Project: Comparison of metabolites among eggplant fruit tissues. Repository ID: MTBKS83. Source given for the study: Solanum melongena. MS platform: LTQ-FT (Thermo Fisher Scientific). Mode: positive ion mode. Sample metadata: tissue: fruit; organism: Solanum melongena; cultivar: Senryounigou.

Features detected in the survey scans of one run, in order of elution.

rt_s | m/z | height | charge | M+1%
3156 | 1118.645 | 1.0e3 | - | -
3156 | 1125.597 | 8.2e2 | - | -
3159 | 770.577 | 1.6e3 | - | -
3161 | 810.942 | 7.9e2 | 2 | 70
3164 | 1119.781 | 1.7e3 | - | -
3164 | 871.650 | 1.7e3 | - | -
3164 | 871.678 | 9.9e2 | - | -
3164 | 824.552 | 9.7e2 | - | -
3164 | 1119.601 | 8.3e2 | - | -
3164 | 1141.619 | 7.4e2 | - | -
3164 | 376.053 | 6.8e2 | - | -
3164 | 871.359 | 5.4e2 | - | -
3164 | 1124.436 | 4.7e2 | - | -
3167 | 872.502 | 1.3e3 | - | -
3167 | 382.029 | 1.3e3 | - | -
3167 | 873.556 | 1.1e3 | - | -
3167 | 188.017 | 1.0e3 | - | -
3169 | 435.775 | 1.6e3 | - | -
3169 | 308.001 | 1.2e3 | - | -
3169 | 873.633 | 1.1e3 | - | -
3172 | 699.596 | 1.1e3 | - | -
3172 | 961.666 | 1.0e3 | - | -
3175 | 378.016 | 2.0e3 | - | -
3175 | 1120.696 | 1.1e3 | - | -
3175 | 436.302 | 7.1e2 | - | -
3175 | 721.502 | 5.8e2 | - | -
3175 | 1132.795 | 5.8e2 | - | -
3177 | 376.019 | 2.1e3 | - | -
3177 | 1123.843 | 6.7e2 | - | -
3177 | 376.062 | 5.1e2 | - | -
3180 | 378.038 | 2.9e3 | - | -
3180 | 871.473 | 2.2e3 | - | -
3180 | 872.654 | 1.1e3 | - | -
3180 | 436.276 | 1.0e3 | - | -
3180 | 188.017 | 8.8e2 | - | -
3180 | 436.294 | 6.9e2 | - | -
3180 | 569.829 | 6.3e2 | - | -
3180 | 610.308 | 6.3e2 | - | -
3180 | 1120.607 | 4.5e2 | - | -
3183 | 871.499 | 2.2e3 | - | -
3183 | 874.584 | 2.2e3 | - | -
3183 | 873.608 | 1.6e3 | - | -
3183 | 1125.562 | 1.1e3 | - | -
3183 | 378.047 | 9.5e2 | - | -
3185 | 1494.641 | 1.0e3 | - | -
3185 | 435.802 | 8.5e2 | - | -
3185 | 1103.757 | 6.4e2 | - | -
3188 | 435.791 | 9.1e2 | - | -
3188 | 1102.611 | 8.7e2 | - | -
3188 | 1104.678 | 6.8e2 | - | -
3188 | 1124.836 | 6.8e2 | - | -
3188 | 611.288 | 6.7e2 | - | -
3188 | 1121.641 | 6.3e2 | - | -
3190 | 872.629 | 2.7e3 | - | -
3190 | 1123.589 | 2.5e3 | - | -
3190 | 1125.713 | 1.7e3 | - | -
3190 | 435.781 | 1.5e3 | - | -
3190 | 872.473 | 1.2e3 | - | -
3190 | 436.289 | 1.1e3 | - | -
3190 | 570.325 | 1.1e3 | - | -
3190 | 1132.708 | 1.0e3 | - | -
3190 | 1123.865 | 8.6e2 | - | -
3190 | 379.044 | 7.2e2 | - | -
3190 | 378.051 | 7.2e2 | - | -
3190 | 378.006 | 7.0e2 | - | -
3190 | 1119.651 | 5.9e2 | - | -
3193 | 1120.755 | 9.9e2 | - | -
3193 | 609.242 | 8.4e2 | - | -
3193 | 1124.474 | 5.5e2 | - | -
3196 | 885.569 | 1.5e3 | - | -
3198 | 871.627 | 3.5e3 | - | -
3198 | 188.017 | 1.0e3 | - | -
3198 | 610.259 | 7.8e2 | - | -
3198 | 810.462 | 7.5e2 | - | -
3201 | 377.041 | 2.2e3 | - | -
3201 | 1104.708 | 9.0e2 | - | -
3203 | 377.047 | 8.5e2 | - | -
3203 | 609.268 | 8.4e2 | - | -
3206 | 376.019 | 1.9e3 | - | -
3206 | 256.263 | 1.2e3 | - | -
3206 | 1125.603 | 8.2e2 | - | -
3206 | 435.757 | 5.1e2 | - | -
3206 | 1141.750 | 5.0e2 | - | -
3209 | 378.016 | 2.0e3 | 1 | 35
3209 | 1102.641 | 7.7e2 | - | -
3209 | 1123.403 | 7.2e2 | - | -
3209 | 561.842 | 6.6e2 | - | -
3209 | 1361.761 | 5.7e2 | - | -
3212 | 873.558 | 1.2e3 | - | -
3212 | 1141.616 | 7.7e2 | - | -
3212 | 379.032 | 6.4e2 | - | -
3212 | 236.179 | 6.0e2 | - | -
3214 | 1118.628 | 9.7e2 | 1 | 62
3214 | 570.827 | 9.1e2 | - | -
3217 | 1146.755 | 1.2e3 | - | -
3217 | 436.283 | 1.0e3 | - | -
3217 | 1118.859 | 6.9e2 | - | -
3217 | 810.460 | 6.4e2 | - | -
3220 | 236.184 | 1.9e3 | - | -
3223 | 897.680 | 5.6e2 | - | -
